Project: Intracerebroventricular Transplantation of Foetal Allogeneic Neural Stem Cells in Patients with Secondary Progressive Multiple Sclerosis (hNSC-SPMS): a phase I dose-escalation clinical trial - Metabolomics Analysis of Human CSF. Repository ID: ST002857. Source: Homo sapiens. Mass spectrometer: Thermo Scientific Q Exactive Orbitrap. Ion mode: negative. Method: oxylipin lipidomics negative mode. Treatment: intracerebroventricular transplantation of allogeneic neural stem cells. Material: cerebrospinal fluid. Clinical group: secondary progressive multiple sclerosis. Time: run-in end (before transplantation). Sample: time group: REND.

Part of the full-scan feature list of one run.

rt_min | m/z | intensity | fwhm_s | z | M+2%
0.83 | 187.8907 | 3.6e4 | 3 | - | -
0.83 | 621.9585 | 2.9e4 | 2 | - | -
0.83 | 144.8718 | 2.8e4 | 3 | - | -
0.83 | 211.8303 | 2.4e4 | 2 | - | -
0.84 | 159.8777 | 1.4e5 | 4 | - | -
0.84 | 161.8748 | 7.5e4 | 4 | - | -
0.84 | 275.9576 | 6.3e4 | 6 | - | -
0.84 | 198.8889 | 4.6e4 | 3 | - | -
0.84 | 220.8710 | 4.2e4 | 8 | - | -
0.84 | 280.8270 | 4.0e4 | 3 | - | -
0.84 | 241.7933 | 3.8e4 | 3 | - | -
0.84 | 236.8651 | 3.8e4 | 5 | - | -
0.84 | 623.9550 | 3.5e4 | 2 | - | -
0.84 | 136.9165 | 2.2e4 | 2 | - | -
0.84 | 697.9746 | 2.1e4 | 2 | - | -
0.84 | 129.8661 | 1.7e5 | 6 | - | -
0.84 | 126.8798 | 6.7e4 | 4 | - | -
0.84 | 128.8769 | 5.8e4 | 2 | - | -
0.84 | 142.8748 | 4.4e4 | 5 | - | -
0.84 | 286.8616 | 4.2e4 | 2 | - | -
0.84 | 288.8588 | 4.1e4 | 2 | - | -
0.84 | 228.9028 | 3.0e4 | 2 | - | -
0.84 | 306.9195 | 3.0e4 | 2 | - | -
0.84 | 223.8313 | 2.8e4 | 2 | - | -
0.84 | 298.8876 | 2.7e4 | 2 | - | -
0.84 | 373.0454 | 2.5e4 | 3 | - | -
0.84 | 243.7904 | 2.5e4 | 2 | - | -
0.84 | 230.8998 | 2.3e4 | 2 | - | -
0.85 | 215.8682 | 9.0e4 | 2 | - | -
0.85 | 159.8592 | 8.4e4 | 5 | - | -
0.85 | 187.8730 | 6.7e4 | 2 | - | -
0.85 | 189.8701 | 4.8e4 | 3 | - | -
0.85 | 221.8342 | 4.1e4 | 3 | - | -
0.85 | 170.8700 | 3.9e4 | 2 | - | -
0.85 | 585.9817 | 3.7e4 | 2 | - | -
0.85 | 197.9018 | 3.2e4 | 2 | - | -
0.85 | 238.9318 | 3.0e4 | 2 | - | -
0.85 | 425.0819 | 3.0e4 | 4 | - | -
0.85 | 296.8904 | 2.7e4 | 2 | - | -
0.85 | 172.8671 | 2.3e4 | 2 | - | -
0.85 | 104.9525 | 2.3e4 | 2 | - | -
0.86 | 132.9663 | 9.1e4 | 2 | - | -
0.86 | 199.8730 | 6.3e4 | 2 | - | -
0.86 | 201.8701 | 4.3e4 | 2 | - | -
0.86 | 587.9786 | 3.4e4 | 2 | - | -
0.86 | 134.9634 | 3.3e4 | 2 | - | -
0.86 | 164.9039 | 3.8e4 | 2 | - | -
0.87 | 119.0338 | 1.7e5 | 8 | - | -
0.87 | 187.0219 | 1.4e5 | 2 | - | -
0.87 | 133.0495 | 1.0e5 | 2 | - | -
0.87 | 217.9518 | 8.9e4 | 2 | - | -
0.87 | 211.8937 | 3.5e4 | 1 | - | -
0.88 | 355.9455 | 3.3e5 | 3 | 1 | -
0.88 | 245.9835 | 3.2e5 | 2 | - | -
0.88 | 159.0292 | 2.7e5 | 2 | - | -
0.88 | 130.0500 | 2.5e5 | 2 | - | -
0.88 | 131.0340 | 2.5e5 | 2 | - | -
0.88 | 187.9774 | 2.3e5 | 2 | - | -
0.88 | 132.8669 | 2.2e5 | 4 | - | -
0.88 | 122.8931 | 2.2e5 | 14 | - | -
0.88 | 189.0401 | 2.2e5 | 2 | - | -
0.88 | 382.1011 | 2.2e5 | 2 | - | -
0.88 | 285.0733 | 2.1e5 | 2 | - | -
0.88 | 230.0130 | 2.1e5 | 2 | - | -
0.88 | 203.0140 | 1.8e5 | 2 | - | -
0.88 | 180.0661 | 1.7e5 | 2 | - | -
0.88 | 333.9636 | 1.7e5 | 2 | - | -
0.88 | 202.0720 | 1.7e5 | 2 | - | -
0.88 | 123.9010 | 1.6e5 | 26 | - | -
0.88 | 269.9424 | 1.6e5 | 2 | - | -
0.88 | 129.0183 | 1.5e5 | 4 | - | -
0.88 | 303.0839 | 1.5e5 | 3 | - | -
0.88 | 130.0864 | 1.3e5 | 2 | - | -
0.88 | 326.0887 | 1.3e5 | 2 | - | -
0.88 | 365.1360 | 1.2e5 | 2 | - | -
0.88 | 224.9548 | 1.2e5 | 2 | - | -
0.88 | 185.9935 | 1.2e5 | 2 | - | -
0.88 | 325.0659 | 1.1e5 | 2 | - | -
0.88 | 551.1490 | 1.1e5 | 2 | - | -
0.88 | 232.9758 | 1.1e5 | 2 | - | -
0.88 | 180.9169 | 1.1e5 | 3 | - | -
0.88 | 253.9817 | 1.1e5 | 2 | - | -
0.88 | 261.0416 | 1.1e5 | 2 | - | -
0.88 | 313.0526 | 1.1e5 | 1 | - | -
0.88 | 144.0658 | 1.1e5 | 2 | - | -
0.88 | 243.9682 | 9.6e4 | 2 | - | -
0.88 | 208.9831 | 9.4e4 | 4 | - | -
0.88 | 181.0114 | 9.3e4 | 2 | - | -
0.88 | 171.9462 | 9.0e4 | 3 | - | -
0.88 | 173.0088 | 8.9e4 | 3 | - | -
0.88 | 196.9596 | 8.8e4 | 2 | - | -
0.88 | 240.0496 | 8.7e4 | 2 | - | -
0.88 | 347.8854 | 8.1e4 | 2 | - | -
0.88 | 242.0673 | 8.0e4 | 2 | - | -
0.88 | 166.9956 | 7.9e4 | 3 | - | -
0.88 | 229.9723 | 7.7e4 | 2 | - | -
0.88 | 252.9800 | 7.6e4 | 2 | - | -
0.88 | 276.0858 | 7.5e4 | 2 | - | -
0.88 | 371.0109 | 7.4e4 | 2 | - | -
0.88 | 174.9775 | 7.3e4 | 2 | - | -
0.88 | 263.0091 | 7.3e4 | 2 | - | -
0.88 | 267.0739 | 7.2e4 | 2 | - | -
0.88 | 124.8901 | 7.1e4 | 14 | - | -
0.88 | 267.9448 | 6.6e4 | 2 | - | -
0.88 | 136.8623 | 6.5e4 | 4 | - | -
0.88 | 235.9737 | 6.4e4 | 2 | - | -
0.88 | 142.0501 | 6.4e4 | 5 | - | -
0.88 | 160.0609 | 6.3e4 | 3 | - | -
0.88 | 169.8988 | 6.2e4 | 2 | - | -
0.88 | 260.0779 | 6.1e4 | 2 | - | -
0.88 | 401.9404 | 5.8e4 | 2 | - | -
0.88 | 381.0398 | 5.8e4 | 2 | - | -
0.88 | 269.0883 | 5.5e4 | 2 | - | -
0.88 | 188.0564 | 5.1e4 | 3 | - | -
0.88 | 114.0185 | 4.8e4 | 10 | - | -
0.88 | 110.0236 | 4.7e4 | 61 | - | -
0.88 | 238.9706 | 4.7e4 | 2 | - | -
0.88 | 349.8825 | 4.6e4 | 2 | - | -
0.88 | 311.9412 | 4.2e4 | 2 | - | -
0.88 | 289.9738 | 4.2e4 | 2 | - | -
0.88 | 335.9611 | 4.0e4 | 4 | - | -
0.88 | 255.9787 | 3.8e4 | 2 | - | -
0.88 | 196.0224 | 3.8e4 | 2 | - | -
0.88 | 125.8983 | 3.5e4 | 4 | - | -
0.88 | 216.8940 | 3.5e4 | 2 | - | -
0.88 | 116.0342 | 3.4e4 | 13 | - | -
0.88 | 225.0884 | 3.1e4 | 2 | - | -
0.88 | 143.9506 | 2.9e4 | 2 | - | -
0.88 | 186.8650 | 2.7e4 | 2 | - | -
0.88 | 257.9002 | 2.5e4 | 5 | - | -
0.88 | 134.8643 | 1.4e5 | 4 | - | -
0.88 | 227.9050 | 1.2e5 | 3 | - | -
0.88 | 258.9971 | 1.1e5 | 2 | - | -
0.88 | 162.9951 | 1.1e5 | 3 | - | -
0.88 | 413.9042 | 1.1e5 | 4 | - | -
0.88 | 271.9399 | 1.0e5 | 3 | - | -
0.88 | 154.0614 | 9.0e4 | 15 | - | -
0.88 | 316.9559 | 8.1e4 | 2 | - | -
0.88 | 229.9020 | 7.8e4 | 3 | - | -
0.88 | 222.0303 | 7.3e4 | 2 | - | -
0.88 | 326.9844 | 7.3e4 | 3 | - | -
0.88 | 204.9413 | 7.0e4 | 3 | - | -
0.88 | 318.9530 | 6.6e4 | 2 | - | -
0.88 | 259.9993 | 6.6e4 | 3 | - | -
0.88 | 113.0345 | 6.5e4 | 61 | - | -
0.88 | 173.0459 | 6.2e4 | 7 | - | -
0.88 | 320.8596 | 5.7e4 | 3 | - | -
0.88 | 257.0757 | 5.7e4 | 4 | - | -
0.88 | 134.0462 | 5.7e4 | 54 | - | -
0.88 | 369.9611 | 5.6e4 | 6 | - | -
0.88 | 307.9165 | 5.0e4 | 3 | - | -
0.88 | 283.9581 | 5.0e4 | 2 | - | -
0.88 | 169.0612 | 4.8e4 | 67 | - | -
0.88 | 264.8979 | 4.7e4 | 2 | - | -
0.88 | 223.9178 | 4.6e4 | 10 | - | -
0.88 | 271.0706 | 4.6e4 | 3 | - | -
0.88 | 237.0023 | 4.5e4 | 2 | - | -
0.88 | 199.0222 | 4.5e4 | 3 | - | -
0.88 | 317.9455 | 4.4e4 | 3 | - | -
0.88 | 262.9007 | 4.2e4 | 3 | - | -
0.88 | 269.0261 | 4.2e4 | 2 | - | -
0.88 | 148.9669 | 4.0e4 | 4 | - | -
0.88 | 255.8580 | 3.9e4 | 3 | - | -
0.88 | 337.0137 | 3.8e4 | 3 | - | -
0.88 | 207.9230 | 3.8e4 | 14 | - | -
0.88 | 374.9149 | 3.8e4 | 2 | - | -
0.88 | 181.9249 | 3.7e4 | 5 | - | -
0.88 | 376.9115 | 3.6e4 | 2 | - | -
0.88 | 281.9689 | 3.6e4 | 2 | - | -
0.88 | 327.9745 | 3.6e4 | 3 | - | -
0.88 | 347.9788 | 3.3e4 | 2 | - | -
0.88 | 125.8914 | 3.2e4 | 14 | - | -
0.88 | 415.9012 | 3.1e4 | 2 | - | -
0.88 | 144.9665 | 3.0e4 | 9 | - | -
0.88 | 184.9437 | 2.6e4 | 4 | - | -
0.89 | 229.0693 | 2.5e5 | 6 | - | -
0.89 | 171.0269 | 1.4e5 | 19 | - | -
0.89 | 217.8837 | 1.3e5 | 6 | - | -
0.89 | 253.8610 | 1.1e5 | 4 | - | -
0.89 | 251.8639 | 1.0e5 | 4 | - | -
0.89 | 177.0221 | 8.1e4 | 2 | - | -
0.89 | 198.9244 | 7.3e4 | 4 | - | -
0.89 | 322.8565 | 6.2e4 | 3 | - | -
0.89 | 183.9154 | 5.3e4 | 4 | - | -
0.89 | 192.9356 | 5.1e4 | 6 | - | -
0.89 | 206.9385 | 4.2e4 | 4 | - | -
0.89 | 272.9296 | 3.7e4 | 4 | - | -
0.89 | 332.8851 | 3.5e4 | 4 | - | -
0.89 | 471.8632 | 3.3e4 | 3 | - | -
0.89 | 217.8952 | 3.3e4 | 3 | - | -
0.89 | 423.9332 | 3.2e4 | 10 | - | -
0.89 | 324.8537 | 3.1e4 | 3 | - | -
0.89 | 248.9785 | 3.1e4 | 3 | - | -
0.90 | 181.9181 | 1.5e5 | 4 | - | -
0.90 | 208.9533 | 9.0e4 | 9 | - | -
0.90 | 180.9204 | 6.9e4 | 4 | - | -
0.90 | 282.9585 | 4.2e4 | 8 | - | -
0.90 | 261.8928 | 4.1e4 | 8 | - | -
0.90 | 120.8985 | 3.9e4 | 7 | - | -
0.90 | 330.8884 | 3.7e4 | 3 | - | -
0.90 | 182.9164 | 3.4e4 | 3 | - | -
0.90 | 121.8964 | 3.1e4 | 3 | - | -
0.90 | 210.9502 | 3.0e4 | 14 | - | -
0.90 | 168.8316 | 2.9e4 | 2 | - | -
0.90 | 162.8417 | 1.6e5 | 5 | - | -
0.90 | 164.8387 | 1.6e5 | 4 | - | -
0.90 | 140.0456 | 8.7e4 | 19 | - | -
0.90 | 227.0537 | 8.0e4 | 3 | - | -
0.90 | 190.9199 | 7.6e4 | 15 | - | -
0.90 | 180.0773 | 7.1e4 | 65 | - | -
0.90 | 166.8350 | 6.3e4 | 4 | - | -
0.90 | 212.9545 | 5.2e4 | 11 | - | -
0.90 | 144.0448 | 4.9e4 | 2 | - | -
0.90 | 149.0348 | 4.1e4 | 8 | - | -
0.90 | 136.8908 | 3.9e4 | 6 | - | -
0.90 | 231.0888 | 3.9e4 | 22 | - | -
0.90 | 241.9207 | 3.6e4 | 4 | - | -
0.90 | 340.9168 | 3.4e4 | 4 | - | -
0.90 | 195.9340 | 3.3e4 | 2 | - | -
0.90 | 192.9171 | 2.8e4 | 3 | - | -
0.90 | 174.0777 | 2.6e4 | 4 | - | -
0.91 | 121.0396 | 1.4e5 | 67 | - | -
0.91 | 172.9982 | 9.0e4 | 3 | - | -
0.91 | 178.0617 | 7.0e4 | 8 | - | -
0.91 | 174.8866 | 5.3e4 | 12 | - | -
0.91 | 183.0270 | 4.8e4 | 4 | - | -
0.91 | 218.8740 | 4.4e4 | 6 | - | -
0.91 | 191.0569 | 4.2e4 | 8 | - | -
0.91 | 350.9458 | 3.2e4 | 3 | - | -
0.91 | 163.0508 | 2.8e4 | 3 | - | -
0.91 | 129.8700 | 2.6e4 | 2 | - | -
0.92 | 154.9274 | 9.9e4 | 17 | - | -
0.92 | 128.8704 | 5.4e4 | 13 | - | -
0.92 | 129.8783 | 4.9e4 | 9 | - | -
0.92 | 193.0728 | 4.8e4 | 8 | - | -
0.92 | 219.0886 | 4.5e4 | 25 | - | -
0.92 | 207.0885 | 4.5e4 | 32 | - | -
0.92 | 292.9872 | 4.4e4 | 10 | - | -
0.92 | 214.0733 | 3.4e4 | 5 | - | -
0.92 | 172.0511 | 3.4e4 | 18 | - | -
0.92 | 136.0395 | 3.1e4 | 67 | - | -
0.92 | 224.9994 | 2.9e4 | 3 | - | -
0.92 | 145.0513 | 1.4e5 | 9 | - | -
0.92 | 175.0620 | 1.3e5 | 8 | - | -
0.92 | 134.8937 | 1.1e5 | 8 | - | -
0.92 | 149.0471 | 1.1e5 | 4 | - | -
0.92 | 157.0513 | 1.0e5 | 25 | - | -
0.92 | 160.0509 | 9.4e4 | 20 | - | -
0.92 | 118.0399 | 8.9e4 | 35 | - | -
0.92 | 187.0621 | 8.3e4 | 8 | - | -
0.92 | 119.0240 | 8.1e4 | 22 | - | -
0.92 | 182.0455 | 4.6e4 | 3 | - | -
0.92 | 205.0728 | 4.6e4 | 6 | - | -
0.92 | 170.8702 | 4.3e4 | 12 | - | -
0.92 | 306.9196 | 4.2e4 | 10 | - | -
0.92 | 130.8675 | 3.7e4 | 10 | - | -
0.92 | 228.0891 | 3.3e4 | 6 | - | -
0.92 | 131.8754 | 3.2e4 | 3 | - | -
0.92 | 120.0192 | 3.2e4 | 32 | - | -
0.92 | 228.9031 | 3.2e4 | 6 | - | -
0.92 | 122.0237 | 3.1e4 | 8 | - | -
0.92 | 360.9747 | 2.9e4 | 6 | - | -
0.92 | 119.9459 | 2.8e4 | 4 | - | -
0.92 | 183.0668 | 2.8e4 | 18 | - | -
0.92 | 135.0666 | 2.7e4 | 28 | - | -
0.92 | 208.0727 | 2.5e4 | 3 | - | -
0.92 | 186.0669 | 2.4e4 | 4 | - | -
0.93 | 164.0347 | 2.3e5 | 3 | - | -
0.93 | 122.0349 | 2.2e5 | 21 | - | -
0.93 | 163.0619 | 1.7e5 | 21 | - | -
0.93 | 127.0502 | 1.6e5 | 67 | - | -
0.93 | 134.0238 | 1.6e5 | 3 | - | -
0.93 | 125.0346 | 1.6e5 | 62 | - | -
0.93 | 310.8982 | 1.3e5 | 3 | - | -
0.93 | 131.0351 | 1.3e5 | 5 | - | -
0.93 | 312.8952 | 1.3e5 | 3 | - | -
0.93 | 107.0239 | 1.2e5 | 64 | - | -
0.93 | 166.0503 | 1.1e5 | 3 | - | -
0.93 | 137.0347 | 1.1e5 | 21 | - | -
0.93 | 189.0777 | 9.5e4 | 22 | - | -
0.93 | 166.0615 | 9.5e4 | 23 | - | -
0.93 | 152.0458 | 8.2e4 | 10 | - | -
0.93 | 111.0188 | 7.8e4 | 22 | - | -
0.93 | 108.0191 | 7.5e4 | 65 | - | -
0.93 | 162.0190 | 7.3e4 | 8 | - | -
0.93 | 238.9319 | 5.5e4 | 11 | - | -
0.93 | 154.8977 | 5.0e4 | 10 | - | -
0.93 | 127.8726 | 5.0e4 | 11 | - | -
0.93 | 104.9526 | 5.0e4 | 12 | - | -
0.93 | 314.8921 | 4.0e4 | 2 | - | -
0.93 | 176.0461 | 3.9e4 | 6 | - | -
0.93 | 138.0299 | 3.9e4 | 14 | - | -
0.93 | 195.1135 | 3.7e4 | 78 | - | -
0.93 | 142.9953 | 3.1e4 | 3 | - | -
0.93 | 172.8673 | 3.0e4 | 9 | - | -
0.94 | 134.0350 | 2.3e5 | 30 | - | -
0.94 | 102.9556 | 1.2e5 | 12 | - | -
0.94 | 164.0459 | 8.1e4 | 8 | - | -
0.94 | 137.0235 | 3.6e4 | 22 | - | -
0.94 | 209.8336 | 3.4e4 | 11 | - | -
0.94 | 320.9270 | 3.2e4 | 2 | - | -
0.94 | 198.0783 | 3.1e4 | 6 | - | -
0.94 | 148.9489 | 3.1e4 | 11 | - | -
0.94 | 127.0138 | 3.0e4 | 132 | - | -
0.94 | 203.0570 | 2.9e4 | 3 | - | -
0.94 | 181.0502 | 2.4e5 | 6 | - | -
0.94 | 136.0507 | 2.3e5 | 25 | - | -
0.94 | 175.0138 | 2.3e5 | 6 | - | -
0.94 | 205.8395 | 1.0e5 | 11 | - | -
0.94 | 207.8365 | 9.5e4 | 12 | - | -
0.94 | 177.0108 | 7.4e4 | 6 | - | -
0.94 | 146.0352 | 6.5e4 | 8 | - | -
0.94 | 155.0454 | 5.7e4 | 20 | - | -
0.94 | 123.0189 | 4.9e4 | 8 | - | -
0.94 | 216.0890 | 4.6e4 | 8 | - | -
0.94 | 206.9515 | 4.1e4 | 4 | - | -
0.94 | 126.0298 | 4.1e4 | 21 | - | -
0.94 | 190.0730 | 3.9e4 | 5 | - | -
0.94 | 196.0615 | 3.9e4 | 4 | - | -
0.94 | 190.0618 | 3.8e4 | 17 | - | -
0.94 | 141.0297 | 3.8e4 | 6 | - | -
0.94 | 383.9767 | 3.4e4 | 3 | - | -
0.94 | 161.8491 | 3.2e4 | 10 | - | -
0.94 | 170.9437 | 2.7e4 | 4 | - | -
0.94 | 325.8880 | 2.5e4 | 10 | - | -
0.95 | 148.0508 | 2.8e5 | 23 | - | -
0.95 | 185.0426 | 1.5e5 | 5 | - | -
0.95 | 133.0397 | 1.5e5 | 65 | - | -
0.95 | 139.0503 | 9.3e4 | 63 | - | -
0.95 | 128.8771 | 4.2e4 | 12 | - | -
0.95 | 112.0504 | 3.1e4 | 64 | - | -
0.95 | 177.0399 | 3.0e4 | 30 | - | -
0.95 | 158.0353 | 2.9e4 | 5 | - | -
0.95 | 163.0394 | 2.7e4 | 2 | - | -
0.96 | 162.0665 | 1.2e5 | 66 | - | -
0.96 | 110.0348 | 1.1e5 | 65 | - | -
0.96 | 177.0776 | 7.8e4 | 65 | - | -
0.96 | 116.0243 | 6.9e4 | 65 | - | -
0.96 | 199.0622 | 3.4e4 | 4 | - | -
0.96 | 173.8684 | 3.2e4 | 10 | - | -
0.96 | 204.0891 | 2.6e4 | 2 | - | -
0.96 | 139.0158 | 2.6e4 | 25 | - | -
0.96 | 131.0352 | 1.1e5 | 6 | - | -
0.96 | 243.0807 | 9.6e4 | 4 | - | -
0.96 | 335.9168 | 4.4e4 | 32 | - | -
0.96 | 145.9663 | 3.8e4 | 61 | - | -
0.96 | 244.0844 | 2.8e4 | 4 | - | -
0.96 | 251.1153 | 2.3e4 | 2 | - | -
0.97 | 227.9126 | 3.5e4 | 26 | - | -
0.97 | 204.0776 | 3.3e4 | 63 | - | -
0.97 | 142.0654 | 2.9e4 | 2 | - | -
0.97 | 125.8982 | 2.9e4 | 4 | - | -
0.97 | 237.0994 | 2.1e4 | 2 | - | -
0.98 | 180.0662 | 3.2e4 | 2 | - | -
0.98 | 225.9156 | 1.1e5 | 34 | - | -
0.98 | 180.8991 | 6.5e4 | 35 | - | -
0.98 | 176.9980 | 2.4e4 | 2 | - | -
0.98 | 154.9954 | 2.1e4 | 7 | - | -
0.99 | 585.9820 | 4.5e4 | 33 | - | -
0.99 | 186.8651 | 3.0e4 | 34 | - | -
0.99 | 141.8672 | 2.5e4 | 8 | - | -
0.99 | 271.9218 | 2.3e4 | 7 | - | -
0.99 | 204.9932 | 2.3e4 | 4 | - | -
1.00 | 176.0382 | 5.2e4 | 4 | - | -
1.00 | 239.0095 | 3.3e4 | 7 | - | -
1.00 | 167.0195 | 1.7e5 | 4 | - | -
1.00 | 291.8855 | 1.2e5 | 4 | - | -
1.00 | 161.9614 | 8.8e4 | 62 | - | -
1.00 | 293.8828 | 7.7e4 | 4 | - | -
1.00 | 248.9607 | 7.7e4 | 27 | - | -
1.00 | 183.8974 | 5.0e4 | 35 | - | -
1.00 | 166.9236 | 4.1e4 | 33 | - | -
1.00 | 213.0255 | 3.7e4 | 3 | - | -
1.00 | 136.9314 | 3.5e4 | 70 | - | -
1.00 | 311.9433 | 3.4e4 | 3 | - | -
1.00 | 150.9880 | 3.2e4 | 4 | - | -
1.00 | 254.9268 | 3.0e4 | 30 | - | -
1.00 | 187.8731 | 2.5e4 | 8 | - | -
1.01 | 199.9410 | 1.4e5 | 66 | - | -
1.01 | 249.0383 | 8.4e4 | 4 | - | -
1.01 | 245.9470 | 8.2e4 | 65 | - | -
1.01 | 136.8935 | 5.1e4 | 10 | - | -
1.01 | 137.0599 | 5.0e4 | 4 | - | -
1.01 | 587.9791 | 4.2e4 | 16 | - | -
1.01 | 316.9482 | 4.1e4 | 14 | - | -
1.01 | 104.9268 | 3.9e4 | 69 | - | -
1.01 | 301.9142 | 3.6e4 | 2 | - | -
1.01 | 163.8461 | 3.6e4 | 14 | - | -
1.01 | 290.9405 | 3.5e4 | 63 | - | -
1.01 | 215.8685 | 3.4e4 | 18 | - | -
1.01 | 213.0491 | 3.3e4 | 12 | - | -
1.01 | 586.9825 | 2.3e4 | 2 | - | -
1.01 | 225.0318 | 2.3e4 | 7 | - | -
1.01 | 411.9593 | 2.3e4 | 2 | - | -
1.02 | 267.9292 | 6.7e4 | 46 | - | -
1.02 | 280.9898 | 2.3e4 | 11 | - | -
1.02 | 139.0868 | 2.2e4 | 4 | - | -
1.03 | 357.9246 | 5.7e4 | 52 | - | -
1.03 | 335.9610 | 2.3e4 | 3 | - | -
1.03 | 310.9315 | 2.2e4 | 2 | - | -
